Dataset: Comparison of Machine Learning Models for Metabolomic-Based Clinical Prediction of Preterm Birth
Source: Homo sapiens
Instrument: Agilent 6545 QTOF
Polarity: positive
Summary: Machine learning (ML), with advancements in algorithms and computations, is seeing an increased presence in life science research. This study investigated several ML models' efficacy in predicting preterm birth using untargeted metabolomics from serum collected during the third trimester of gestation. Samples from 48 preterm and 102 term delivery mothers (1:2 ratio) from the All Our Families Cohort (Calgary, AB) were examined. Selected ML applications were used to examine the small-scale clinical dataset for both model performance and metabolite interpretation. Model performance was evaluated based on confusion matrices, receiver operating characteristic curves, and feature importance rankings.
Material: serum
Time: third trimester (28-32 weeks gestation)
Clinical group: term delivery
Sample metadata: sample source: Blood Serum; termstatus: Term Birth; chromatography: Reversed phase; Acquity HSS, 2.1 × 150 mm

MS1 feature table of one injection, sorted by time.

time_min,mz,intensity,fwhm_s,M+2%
1.10,153.065,1.0e3,11,-
1.10,203.088,8.4e2,8,-
1.12,90.054,7.2e2,13,-
1.13,154.047,3.7e3,8,-
1.13,184.058,1.2e3,12,-
1.14,100.075,7.1e2,12,-
1.15,131.929,1.7e3,9,-
1.15,98.984,1.5e3,10,-
1.15,223.048,1.5e3,10,-
1.15,172.956,7.5e2,8,-
1.16,261.022,2.7e3,8,-
1.16,156.036,2.4e3,7,-
1.16,249.107,9.8e2,13,-
1.16,224.936,8.4e2,6,-
1.17,182.950,1.4e3,8,-
1.17,202.060,9.8e2,8,-
1.19,112.530,4.6e3,7,-
1.19,104.039,1.5e3,7,-
1.19,238.013,2.7e3,7,-
1.19,81.009,1.9e3,7,-
1.19,321.015,1.0e3,7,-
1.19,164.920,8.9e2,8,-
1.20,94.504,1.3e3,7,-
1.20,120.014,1.0e3,7,-
1.20,194.556,7.5e2,6,-
1.20,209.059,3.2e3,7,-
1.21,215.069,3.6e3,3,-
1.21,193.997,1.3e3,6,-
1.21,111.020,7.1e2,11,-
1.21,66.004,2.6e3,6,-
1.21,114.024,1.7e3,7,-
1.21,88.018,7.4e2,8,-
1.22,188.000,1.8e3,7,-
1.22,85.498,8.4e2,7,-
1.22,147.030,8.0e2,7,-
1.22,103.022,4.4e3,7,-
1.22,158.044,2.4e3,5,-
1.22,136.048,1.5e3,3,-
1.22,112.990,1.4e3,7,-
1.22,86.517,1.3e3,4,-
1.22,94.017,9.1e2,7,-
1.22,132.987,7.8e2,3,-
1.23,269.053,5.4e3,5,-
1.23,113.963,4.2e3,6,-
1.23,192.979,3.9e3,5,10
1.23,191.971,8.3e2,5,-
1.24,158.962,1.2e3,4,-
1.24,286.043,1.1e3,6,-
1.24,132.004,1.0e3,3,-
1.24,161.030,7.2e2,4,-
1.24,154.085,2.4e3,6,-
1.25,324.127,4.0e3,3,-
1.25,156.063,2.6e3,8,-
1.25,126.054,2.0e3,21,-
1.25,219.083,4.3e3,8,-
1.25,240.083,1.9e3,4,-
1.25,196.041,1.6e3,7,-
1.25,270.107,1.3e3,6,-
1.25,140.031,1.2e3,5,-
1.25,391.075,1.1e3,5,-
1.25,149.046,1.0e3,3,-
1.25,110.070,8.3e2,2,-
1.26,173.042,4.4e3,4,-
1.26,230.063,3.5e3,4,-
1.26,299.028,2.5e3,5,-
1.26,284.169,1.5e3,2,-
1.26,167.089,1.2e3,4,-
1.26,143.117,1.0e3,3,-
1.26,277.088,9.4e2,5,-
1.26,153.102,9.4e2,3,-
1.26,315.001,9.3e2,5,-
1.26,234.132,8.8e2,4,-
1.26,186.112,3.6e3,3,-
1.26,102.127,2.8e3,4,-
1.26,302.120,2.8e3,4,-
1.26,205.068,2.8e3,6,-
1.26,219.100,2.0e3,2,-
1.26,293.169,1.8e3,3,-
1.26,172.096,1.8e3,4,-
1.26,190.052,1.7e3,4,-
1.26,267.058,1.6e3,3,-
1.26,259.128,1.3e3,3,-
1.26,287.649,1.3e3,3,-
1.26,288.144,1.2e3,3,-
1.26,328.221,1.0e3,3,-
1.26,297.179,9.9e2,4,-
1.26,267.227,9.0e2,3,-
1.26,325.158,8.3e2,2,-
1.26,211.107,8.1e2,5,-
1.26,248.112,8.0e2,4,-
1.26,247.129,7.9e2,3,-
1.26,303.030,7.1e2,4,-
1.27,202.107,5.7e3,3,-
1.27,216.097,5.4e3,3,-
1.27,174.112,4.5e3,4,-
1.27,116.106,4.3e3,3,-
1.27,104.052,4.0e3,4,-
1.27,176.091,3.5e3,3,-
1.27,208.153,3.3e3,3,-
1.27,198.112,2.8e3,4,-
1.27,152.031,2.6e3,4,-
1.27,260.111,2.5e3,3,-
1.27,244.126,2.5e3,3,-
1.27,156.100,2.4e3,6,-
1.27,204.063,2.3e3,4,-
1.27,299.195,2.2e3,3,-
1.27,305.083,2.1e3,3,-
1.27,204.123,2.0e3,5,-
1.27,312.110,2.0e3,3,-
1.27,203.138,2.0e3,4,-
1.27,102.055,1.9e3,4,-
1.27,152.069,1.8e3,6,-
1.27,191.019,1.8e3,3,-
1.27,146.117,1.8e3,4,-
1.27,176.127,1.7e3,4,-
1.27,318.117,1.6e3,2,-
1.27,222.132,1.5e3,4,-
1.27,234.098,1.4e3,3,-
1.27,187.108,1.3e3,4,-
1.27,381.134,1.3e3,3,-
1.27,357.164,1.2e3,2,-
1.27,386.200,1.2e3,2,-
1.27,126.065,1.2e3,4,-
1.27,323.194,1.2e3,2,-
1.27,190.143,1.2e3,4,-
1.27,206.102,1.2e3,3,-
1.27,260.043,1.1e3,5,-
1.27,170.079,1.1e3,9,-
1.27,132.065,1.0e3,5,-
1.27,112.050,1.0e3,2,-
1.27,171.112,9.7e2,5,-
1.27,162.076,9.6e2,4,-
1.27,170.117,9.4e2,4,-
1.27,227.102,9.0e2,3,-
1.27,104.070,9.0e2,8,-
1.27,99.091,8.7e2,3,-
1.27,227.138,8.5e2,3,-
1.27,450.195,8.4e2,2,-
1.27,174.077,8.3e2,5,-
1.27,359.044,8.3e2,2,-
1.27,245.074,8.1e2,3,-
1.27,217.123,8.1e2,3,-
1.27,337.062,8.1e2,2,-
1.27,212.127,7.6e2,4,-
1.27,102.091,7.6e2,4,-
1.27,128.106,7.3e2,4,-
1.27,157.097,7.2e2,4,-
1.27,190.107,5.3e3,4,-
1.27,95.048,4.8e3,3,-
1.27,215.174,4.3e3,4,-
1.27,344.132,4.3e3,3,-
1.27,124.076,3.9e3,5,-
1.27,232.117,2.8e3,5,-
1.27,110.059,2.7e3,6,-
1.27,308.132,2.5e3,4,-
1.27,153.040,2.1e3,3,-
1.27,174.150,2.1e3,7,-
1.27,242.100,2.1e3,5,-
1.27,216.122,1.9e3,3,-
1.27,138.090,1.9e3,5,-
1.27,158.117,1.9e3,4,-
1.27,318.078,1.6e3,3,-
1.27,160.097,1.6e3,5,-
1.27,236.999,1.4e3,5,-
1.27,228.122,1.3e3,3,-
1.27,139.050,1.2e3,4,-
1.27,201.122,1.2e3,3,-
1.27,181.097,1.2e3,4,-
1.27,226.107,1.2e3,4,-
1.27,172.132,1.2e3,4,-
1.27,184.107,1.2e3,4,-
1.27,100.075,1.2e3,6,-
1.27,326.122,1.1e3,3,-
1.27,246.097,1.1e3,4,-
1.27,200.126,9.1e2,4,-
1.27,171.148,9.0e2,4,-
1.27,230.111,9.0e2,4,-
1.27,224.089,8.9e2,5,-
1.27,103.054,8.1e2,3,-
1.27,292.138,7.7e2,3,-
1.27,148.041,7.5e2,6,-
1.27,275.072,7.4e2,6,-
1.28,186.148,3.1e3,5,-
1.28,128.070,2.2e3,4,-
1.28,180.101,1.9e3,6,-
1.28,84.044,1.7e3,4,-
1.28,206.138,1.5e3,4,-
1.28,174.991,1.3e3,8,-
1.28,250.127,1.2e3,3,-
1.28,230.138,1.0e3,5,-
1.28,263.109,1.0e3,8,-
1.29,214.068,5.4e3,8,-
1.29,305.119,3.3e3,7,-
1.29,247.078,2.6e3,8,-
1.29,233.099,2.5e3,8,-
1.29,241.154,2.4e3,7,-
1.29,214.107,1.7e3,4,-
1.29,114.054,1.5e3,4,-
1.29,281.184,1.1e3,4,-
1.29,245.063,8.7e2,4,-
1.29,56.049,8.4e2,3,-
1.29,337.145,2.4e3,6,-
1.29,176.549,1.2e3,6,-
1.29,199.076,1.1e3,7,-
1.29,210.111,1.0e3,6,-
1.29,196.096,8.6e2,6,-
1.29,130.525,8.3e2,7,-
1.29,170.012,7.4e2,6,-
1.29,110.069,7.2e2,3,-
1.30,150.018,2.7e3,7,-
1.30,139.075,2.2e3,6,-
1.30,316.135,1.6e3,8,-
1.30,89.070,1.6e3,4,-
1.30,153.064,1.6e3,8,-
1.30,179.080,7.2e2,5,-
1.30,188.091,5.4e3,5,-
1.30,168.063,3.9e3,7,-
1.30,221.032,3.3e3,8,-
1.30,209.089,1.9e3,7,-
1.30,172.040,1.9e3,6,-
1.30,313.079,1.5e3,9,-
1.30,162.017,1.1e3,6,-
1.30,226.068,9.8e2,10,-
1.31,185.041,1.4e3,4,-
1.31,174.013,8.5e2,5,-
1.32,244.993,3.6e3,7,-
1.32,337.040,2.5e3,13,-
1.32,138.053,2.8e3,9,-
1.32,143.032,1.5e3,8,-
1.32,193.974,1.1e3,6,-
1.33,159.027,3.5e3,8,-
1.33,176.029,1.0e3,6,-
1.33,234.999,8.5e2,6,-
1.35,159.063,3.0e3,7,-
1.35,357.006,7.4e2,5,-
1.38,245.099,2.8e3,14,-
1.38,215.068,2.7e3,3,-
1.39,184.058,2.4e3,14,-
1.39,115.075,8.7e2,8,-
1.40,213.036,2.9e3,7,-
1.40,262.095,9.5e2,7,-
1.40,157.141,2.1e3,10,-
1.40,69.069,8.7e2,6,-
1.41,112.530,2.1e3,15,-
1.41,259.024,1.1e3,13,-
1.41,176.066,1.7e3,7,-
1.42,161.029,7.7e2,11,-
1.44,269.053,2.9e3,12,-
1.44,167.079,1.3e3,9,-
1.46,165.063,1.3e3,6,-
1.46,94.504,9.7e2,14,-
1.47,133.033,4.7e3,5,-
1.48,172.059,3.2e3,5,-
1.48,231.041,7.7e2,6,-
1.48,201.073,2.9e3,17,-
1.49,219.017,8.7e2,5,-
1.50,66.004,2.2e3,17,-
1.50,276.216,2.0e3,16,-
1.50,86.517,1.8e3,14,-
1.50,284.098,1.3e3,7,-
1.50,117.054,1.3e3,4,-
1.50,137.019,1.2e3,12,-
1.50,244.079,2.1e3,7,-
1.50,188.000,1.7e3,14,-
1.50,146.117,9.3e2,4,-
1.51,208.058,1.0e3,6,-
1.51,143.117,1.9e3,5,-
1.52,175.059,1.3e3,5,-
1.52,215.088,5.1e3,8,-
1.52,249.027,1.6e3,5,-
1.53,213.123,5.6e3,7,-
1.53,201.030,1.5e3,5,-
1.53,176.029,1.3e3,6,-
1.53,162.997,1.3e3,4,-
1.53,306.080,8.1e2,10,-
1.53,211.068,1.5e3,7,-
1.53,327.094,1.4e3,6,-
1.53,327.190,1.0e3,10,-
1.54,250.104,3.2e3,5,-
1.54,269.087,3.2e3,7,-
1.56,316.135,5.5e3,6,-
1.56,191.023,1.6e3,6,-
1.56,282.190,1.1e3,5,-
1.56,269.185,1.0e3,5,-
1.56,179.048,9.4e2,4,-
1.56,366.142,1.3e3,6,-
1.56,339.095,7.3e2,5,-
1.57,280.091,1.4e3,7,-
1.57,307.043,1.4e3,5,-
1.57,393.189,9.8e2,4,-
1.57,232.025,7.2e2,8,-
1.57,285.178,8.7e2,4,-
1.58,154.084,3.2e3,5,-
1.59,128.070,3.4e3,6,-
1.59,262.096,1.7e3,7,-
1.59,109.076,1.6e3,5,-
1.59,312.119,7.5e2,6,-
1.60,108.041,5.3e3,7,-
1.60,163.047,2.4e3,7,-
1.61,190.107,1.2e3,8,-
1.61,102.127,8.7e2,8,-
1.62,365.140,3.1e3,8,-
1.62,148.096,1.9e3,6,-
1.62,170.078,3.0e3,6,-
1.62,98.059,1.2e3,7,-
1.63,242.099,1.6e3,12,-
1.64,182.079,3.6e3,6,-
1.64,252.089,1.1e3,9,-
1.65,167.079,2.3e3,9,-
1.67,234.133,1.2e3,10,-
1.67,230.157,1.0e3,7,-
1.67,176.051,7.5e2,6,-
1.68,251.135,1.5e3,6,-
1.68,150.052,3.2e3,9,-
1.68,241.068,2.1e3,8,-
1.70,187.057,3.7e3,7,-
1.70,203.088,2.5e3,6,-
1.72,245.099,4.8e3,8,-
1.72,204.123,1.7e3,7,-
1.72,164.107,1.2e3,9,-
1.72,153.065,4.2e3,7,-
1.72,146.117,1.2e3,5,-
1.72,98.025,9.6e2,6,-
1.73,185.078,3.1e3,6,-
1.73,88.076,2.2e3,6,-
1.73,165.063,1.8e3,6,-
1.73,185.041,8.9e2,8,-
1.73,200.127,7.9e2,5,-
1.74,240.083,1.2e3,11,-
1.75,152.068,3.8e3,10,-
1.75,175.059,5.5e3,5,-
1.75,184.058,5.2e3,6,-
1.76,213.073,5.4e3,7,-
1.76,162.036,3.3e3,7,-
1.76,318.151,1.2e3,7,-
1.76,323.063,1.2e3,6,-
1.76,242.063,9.8e2,10,-
1.76,258.095,7.4e2,10,-
1.77,237.034,3.6e3,4,-
1.77,183.062,1.1e3,13,-
1.77,97.969,1.1e3,80,-
1.77,113.963,5.8e3,55,-
1.77,193.997,1.8e3,51,-
1.77,227.052,1.5e3,11,-
1.78,190.045,2.0e3,6,-
1.78,253.067,1.8e3,6,-
1.78,270.094,1.4e3,5,-
1.78,166.047,1.2e3,7,-
1.78,155.068,1.2e3,7,-
1.78,133.051,4.4e3,6,-
1.78,395.058,2.6e3,4,-
1.78,107.541,1.2e3,6,-
1.78,179.079,1.2e3,9,-
1.78,277.094,9.6e2,4,-
1.79,269.030,3.0e3,4,-
1.79,275.047,2.9e3,4,-
1.79,166.017,2.5e3,6,-
1.79,72.937,2.2e3,85,-
1.79,219.053,1.9e3,5,-
1.79,293.053,1.9e3,4,-
1.79,97.991,1.8e3,6,-
1.79,56.964,1.3e3,7,-
1.79,327.094,1.3e3,7,-
1.79,210.988,1.1e3,6,-
1.79,281.053,1.1e3,6,-
1.79,247.048,3.5e3,4,-
1.79,361.077,2.5e3,6,-
1.79,184.028,2.2e3,5,-
1.79,181.989,1.1e3,6,-
1.79,87.028,9.8e2,6,-
1.79,339.095,9.1e2,5,-
1.79,143.001,8.4e2,6,-
1.79,130.047,8.1e2,5,-
1.80,164.919,8.9e2,7,-
1.80,69.515,8.5e2,5,-
1.80,221.060,7.8e2,6,-
1.80,69.033,1.5e3,6,-
1.80,109.023,1.4e3,6,-
1.80,217.038,8.4e2,6,-
1.80,314.119,7.4e2,7,-
1.82,303.035,1.1e3,10,-
1.83,233.099,1.2e3,8,-
1.83,236.051,1.2e3,9,-
1.83,419.118,7.8e2,5,-
1.83,293.090,4.5e3,5,-
1.83,203.138,4.5e3,6,-
1.84,141.049,2.4e3,6,-
1.84,299.107,1.6e3,5,-
1.84,252.038,1.6e3,6,-
1.85,168.122,1.9e3,7,-
1.85,89.059,1.4e3,7,-
1.85,145.016,7.5e2,5,-
1.86,189.051,2.3e3,6,-
1.87,170.072,1.1e3,3,-
1.87,297.090,1.1e3,6,-
1.87,95.527,7.1e2,7,-
1.88,255.083,2.0e3,11,-
1.89,284.111,1.7e3,19,-
1.90,260.081,8.4e2,7,-
1.90,143.067,4.2e3,7,-
